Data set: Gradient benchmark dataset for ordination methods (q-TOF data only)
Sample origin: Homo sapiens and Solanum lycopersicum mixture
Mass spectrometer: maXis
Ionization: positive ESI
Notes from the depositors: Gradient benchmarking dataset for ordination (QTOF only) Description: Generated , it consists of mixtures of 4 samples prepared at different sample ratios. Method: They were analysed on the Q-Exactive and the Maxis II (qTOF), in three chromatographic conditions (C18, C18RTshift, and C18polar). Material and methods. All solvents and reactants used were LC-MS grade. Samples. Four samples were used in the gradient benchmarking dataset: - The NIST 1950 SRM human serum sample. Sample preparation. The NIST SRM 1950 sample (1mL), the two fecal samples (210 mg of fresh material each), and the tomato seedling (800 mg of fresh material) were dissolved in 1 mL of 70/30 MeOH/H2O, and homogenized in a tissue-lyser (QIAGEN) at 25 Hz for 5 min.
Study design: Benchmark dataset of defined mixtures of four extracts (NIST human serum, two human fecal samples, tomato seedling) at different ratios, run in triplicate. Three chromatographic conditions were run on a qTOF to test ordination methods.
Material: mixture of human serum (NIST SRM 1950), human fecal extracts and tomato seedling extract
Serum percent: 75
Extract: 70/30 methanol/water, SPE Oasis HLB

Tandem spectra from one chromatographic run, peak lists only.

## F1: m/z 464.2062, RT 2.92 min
203.0715/999; 288.1594/923; 289.1609/192; 204.0753/143; 137.0592/118; 331.2149/56; 160.1220/52; 112.0780/49; 253.1985/45; 447.2434/44; 138.0614/44; 271.2020/43; 254.2124/42; 171.0502/41; 95.0170/40

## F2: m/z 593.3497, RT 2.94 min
343.1660/999; 344.1715/702; 345.1751/115; 468.2504/95; 469.2565/95; 591.3187/78; 467.2401/51; 590.3930/32; 344.1226/27; 591.4062/22; 470.2356/20; 285.1723/19; 346.1703/18; 466.2283/17; 271.1439/16; 283.1431/16; 574.4106/16; 449.2321/14; 115.0435/14; 255.2166/14; 303.1659/14; 253.2038/12; 575.4115/12; 126.0893/12; 331.2249/12

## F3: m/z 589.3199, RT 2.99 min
343.1666/999; 344.1692/239; 558.0159/131; 465.2272/61; 331.9630/46; 476.0001/40; 467.2255/33

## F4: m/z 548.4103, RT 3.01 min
255.2131/999; 530.3828/531; 405.2677/429; 114.0950/236; 124.1125/211; 147.1222/211; 256.2172/204; 161.1331/201; 531.3787/195; 133.0511/181; 285.0691/145; 339.2090/132; 493.9735/125; 494.0142/116; 163.1420/113; 144.1431/112; 435.2749/108

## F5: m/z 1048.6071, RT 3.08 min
255.2128/999; 430.3680/724; 295.1065/537; 128.1062/397; 209.0969/383; 271.0885/378; 593.4262/369

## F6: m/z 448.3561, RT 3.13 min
287.2000/999; 430.3330/571; 431.3280/418; 305.2171/285; 339.2264/195; 187.1428/177; 191.1118/158; 133.0996/151; 124.1080/147; 340.2278/145; 273.2198/144; 173.1384/141; 195.1122/136; 121.1012/135; 275.2010/131; 145.1015/128; 119.0854/123; 227.1689/123; 251.1783/123; 337.2044/119; 107.0863/117; 193.1243/116; 177.0870/114

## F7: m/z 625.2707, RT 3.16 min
622.0285/999; 623.0314/302; 540.0056/142; 477.9893/59; 558.0173/43; 393.9716/38; 475.9934/38; 541.0095/34; 455.9852/25; 413.9772/25; 415.9732/22; 351.9592/19; 331.9561/18; 289.9420/17; 478.9903/13; 559.0198/13; 457.9822/11; 460.1756/11; 201.0565/10; 323.0916/10

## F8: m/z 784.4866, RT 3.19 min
207.0680/999; 369.1098/322; 766.4384/320; 255.2117/199; 622.0290/196; 641.3199/180; 256.2209/151; 642.3262/139; 627.2576/130; 768.4527/130; 161.1384/124; 171.1201/113

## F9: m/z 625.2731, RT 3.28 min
622.0279/999; 623.0311/316; 540.0065/150; 477.9911/57; 558.0162/45; 541.0074/41; 475.9923/37; 455.9876/34; 393.9721/29; 415.9721/23; 413.9764/23; 331.9544/17; 351.9605/14; 289.9423/14; 478.9926/13; 559.0208/12; 457.9847/10

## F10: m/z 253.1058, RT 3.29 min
182.0983/999; 104.0510/323; 183.0995/121; 150.9033/72; 184.1057/54

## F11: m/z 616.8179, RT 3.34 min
540.0118/999; 416.3528/571; 177.0580/540; 112.1152/440; 558.0086/412; 393.9682/406; 339.2302/303; 477.9806/303; 331.9408/262; 245.9392/259; 301.0988/256; 355.2094/256; 161.1309/247; 417.3580/247; 552.0209/247; 289.9472/240; 413.9740/240; 578.4055/240

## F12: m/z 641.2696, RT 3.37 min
325.1077/999; 602.0269/659; 351.0862/484; 307.0972/390; 293.0807/216; 603.0309/191; 326.1130/190; 201.0542/161; 380.1088/144; 323.0896/133; 462.1926/131; 352.1220/112; 308.1055/102; 265.0859/100; 460.1735/80; 253.0825/77; 297.1132/76; 352.0953/73; 149.0629/73; 327.1115/73; 455.9808/71; 137.0584/69; 121.0679/66; 637.9752/63; 270.1143/63; 542.0087/59; 487.1621/57; 518.0215/55; 294.0824/54; 325.0509/54; 269.1004/53; 307.0623/53; 299.0915/53; 582.0016/52; 237.0893/49; 271.1171/49

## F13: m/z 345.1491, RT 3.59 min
201.0480/999; 166.0790/581; 203.0452/274; 165.0711/204; 202.0525/175; 167.0842/70; 193.0757/32; 204.0479/13; 183.0788/12; 194.0838/10

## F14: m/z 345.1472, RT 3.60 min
201.0484/999; 166.0798/644; 165.0720/260; 203.0447/239; 202.0523/132; 167.0829/68; 193.0777/47; 183.0807/15; 199.0330/12

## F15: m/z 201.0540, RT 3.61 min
165.0707/999; 166.0787/699; 167.0826/107; 168.0577/39; 201.0547/27; 199.0301/25; 169.0706/18; 82.0714/16

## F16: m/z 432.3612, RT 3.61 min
414.3351/999; 415.3400/270; 112.0770/232; 161.1354/61; 147.1196/59; 273.2252/51; 255.2157/34; 414.2401/30; 106.0389/30; 172.0934/28; 234.0648/27; 276.8588/27

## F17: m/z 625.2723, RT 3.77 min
622.0291/999; 623.0323/318; 540.0062/158; 477.9895/59; 558.0188/50; 393.9713/37; 541.0073/36; 475.9937/34; 455.9893/28; 325.1085/25; 413.9777/24; 415.9722/22; 331.9538/22; 351.9588/15; 457.9840/12; 289.9453/12; 559.0233/12; 353.9566/11; 478.9885/10; 351.0892/10

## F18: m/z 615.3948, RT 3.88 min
385.3080/999; 386.3140/281; 367.2981/172; 403.3242/115; 253.1963/102; 163.1525/95; 349.2929/91; 185.1346/88; 215.1818/88; 281.2289/82; 129.0912/74; 404.3255/68; 227.1769/66; 257.1940/65; 350.2935/62; 241.1984/61; 255.2082/58; 269.2305/55; 323.2778/54; 189.1622/51; 159.1241/50; 121.1018/48; 368.3145/44; 291.2328/42; 339.2258/42; 203.1778/41; 213.1640/41; 483.1829/39; 183.1114/37; 173.1309/36; 295.1039/36; 293.2304/34; 111.0813/34; 239.1848/33; 337.1972/33; 201.1731/32

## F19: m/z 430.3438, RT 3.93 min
412.3217/999; 413.3238/263; 161.1326/126; 112.0770/86; 271.2043/69; 255.2090/60; 394.3098/51; 414.3315/40; 199.1479/37; 412.2545/36; 84.0773/35; 272.2014/33; 202.1061/31; 98.0987/29; 92.0450/29; 125.1173/28; 124.1117/28; 112.0526/27; 227.1795/27; 197.0759/25

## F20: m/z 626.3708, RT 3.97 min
623.0322/999; 624.0342/298; 541.0090/123; 414.2988/89; 478.9899/67; 559.0225/51; 622.0291/43; 540.0043/39; 542.0109/37; 477.9949/26; 394.9734/26; 415.3058/25; 393.9706/24; 413.9751/22; 339.2669/22; 201.1669/21; 457.9871/20; 289.9390/20; 476.9990/19; 479.9919/18; 332.9557/17; 455.9860/17; 456.9966/16; 415.9720/16; 475.9895/16; 414.9726/15; 175.1520/15; 416.9776/15; 560.0162/15; 622.9229/14; 351.9623/14; 287.9514/14; 161.1357/13; 125.9900/12; 352.9662/11; 290.9248/11

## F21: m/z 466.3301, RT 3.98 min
337.2508/999; 412.2825/721; 209.1330/531; 319.2428/484; 213.1626/378; 227.1457/371; 158.0812/314; 227.1814/293; 199.1485/249; 338.2578/247; 413.2884/201; 157.1050/188; 225.1638/174; 159.1196/165; 211.1477/158; 241.2002/137; 237.1650/133; 295.2420/119; 253.1996/113; 161.1325/112; 185.1006/110; 215.1743/109; 147.1186/109; 255.2100/103; 121.1015/102; 228.1466/102; 255.1729/102; 109.1040/102; 320.2484/102; 195.1154/99; 293.2293/99; 263.1829/96; 145.0995/95; 171.1174/92; 201.1647/91; 119.0905/90

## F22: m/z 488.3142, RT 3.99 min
413.2764/999; 470.2837/999; 339.2205/793; 229.0908/697; 83.0882/431; 231.1053/411; 141.0719/403; 209.0754/383; 314.1768/314; 211.1520/310

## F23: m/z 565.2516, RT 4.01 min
265.0874/999; 291.0656/541; 247.0764/329; 263.0718/241; 266.0916/181; 121.0652/145; 402.1686/127; 292.0684/122; 219.0799/114; 237.0944/85; 248.0805/82; 403.1689/62; 171.0434/45; 164.0715/44; 223.0802/44; 242.1202/36; 220.0823/33; 267.0979/31; 504.2548/28; 165.0815/26; 239.0993/23; 171.0231/23; 172.0483/22; 264.0748/19; 282.1094/19; 179.0871/18; 404.1719/18; 238.0902/18; 428.1521/17

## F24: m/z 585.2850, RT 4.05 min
299.1376/999; 285.1240/668; 287.1395/418; 568.2431/306; 300.1443/285; 558.0131/203; 286.1296/202; 301.1511/164; 282.1125/150; 508.2242/115; 227.1185/106; 267.1176/103; 569.2523/89; 509.2213/86; 412.1917/77; 174.0915/75; 281.1259/75; 225.1040/63; 550.2245/57; 241.1353/55; 475.9843/55; 490.2055/55; 495.2114/52; 285.0764/47; 226.1112/45; 239.1136/45; 397.1742/45; 462.2209/44; 268.1208/40; 506.2522/40; 299.0811/39; 253.1141/38; 283.1492/38; 434.1794/38; 270.1055/38; 435.1881/37

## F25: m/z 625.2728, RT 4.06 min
622.0291/999; 623.0314/323; 540.0054/157; 325.1074/156; 351.0865/90; 477.9892/62; 558.0156/54; 307.0970/49; 475.9937/46; 541.0089/43; 414.3015/41; 393.9700/40; 326.1111/32; 293.0821/32; 455.9874/31; 415.9735/25; 413.9784/23; 331.9547/22; 352.0919/21; 462.1922/20; 351.9610/17; 289.9454/16; 559.0183/15; 478.9889/15; 265.0869/14; 201.0555/14; 290.9267/12; 308.0995/12; 457.9819/12; 121.0658/12; 329.9580/11; 291.9396/11; 352.9467/11; 247.9348/11; 339.2692/10

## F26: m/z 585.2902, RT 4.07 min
299.1380/999; 285.1235/559; 558.0142/360; 568.2431/340; 300.1430/307; 282.1137/260; 286.1275/210; 287.1361/159; 174.0932/140; 267.1141/137; 301.1483/122; 569.2353/95; 475.9952/84; 226.1027/76; 550.2294/74; 288.1346/71; 228.1247/69; 241.1367/69; 412.1927/67; 285.0877/66; 455.9890/65; 281.1356/61; 508.2186/59; 225.1062/57; 495.2167/52; 491.2166/51; 524.2671/51; 227.1166/50; 413.9792/50; 490.2108/48; 254.1212/46; 435.2236/46; 397.1758/44; 413.1829/40; 481.2188/40; 222.0900/39

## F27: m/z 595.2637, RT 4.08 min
295.0986/999; 321.0757/494; 277.0845/326; 432.1784/245; 171.0461/163; 322.0735/150; 235.0752/132; 121.0639/123; 296.0989/103; 293.0756/96; 278.0929/72; 122.0717/71; 263.0725/64; 164.0729/61; 272.1273/54; 207.0839/45; 265.0887/44; 296.0697/44

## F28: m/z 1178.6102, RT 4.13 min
274.0939/999; 204.0885/560; 292.1040/428; 186.0789/333; 217.0823/280; 189.0909/188; 197.0444/172; 275.0969/163; 168.0701/152; 316.1140/145; 256.0812/135; 129.1047/135; 144.0666/131; 167.0378/125; 214.0717/123; 179.0339/114; 366.1414/104; 288.1211/90; 1097.6099/90; 132.0999/88; 126.0565/87; 284.1265/87; 187.0797/87; 159.0820/85; 151.0358/79; 266.1528/78; 293.1046/77; 138.0520/74; 457.1724/72; 227.0680/70; 672.2668/68; 201.0871/67; 185.0564/64; 1098.6121/63; 215.0538/63; 205.0844/60

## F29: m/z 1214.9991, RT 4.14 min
274.0927/999; 204.0876/563; 186.0762/464; 292.1034/391; 197.0449/267; 120.0836/222; 167.0350/220; 217.0808/209; 275.0989/177; 138.0568/156; 126.0565/147; 495.1791/114; 129.1043/114; 144.0678/112; 201.0853/106; 214.0711/106; 189.0893/104; 284.1223/101; 231.1026/99; 179.0384/98; 185.1678/95; 205.0881/91; 215.0502/86; 256.0857/84; 196.0607/83; 288.1159/81; 232.0820/78; 130.0556/75; 270.1082/72; 405.2185/70; 110.0712/68; 201.1258/65; 722.1268/65; 168.0669/63; 151.0377/62; 348.1695/62

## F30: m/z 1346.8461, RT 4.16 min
274.0925/999; 204.0895/926; 186.0770/738; 292.0999/416; 126.0552/290; 275.0971/239; 366.1411/226; 256.0856/219; 138.0563/215; 129.1029/190; 168.0663/188; 187.0825/136; 217.0840/130; 144.0640/123; 197.0453/123; 167.0343/114; 232.0828/111; 288.1224/110; 189.0902/109; 1300.6851/94; 603.2285/89; 179.0344/87; 1097.6169/86; 367.1439/78; 585.2159/77; 171.0797/76; 201.1225/74; 916.4391/65; 121.0265/64; 110.0732/63; 136.0748/61; 98.0615/60; 266.1638/60; 293.1059/60; 201.0877/58; 284.1257/57
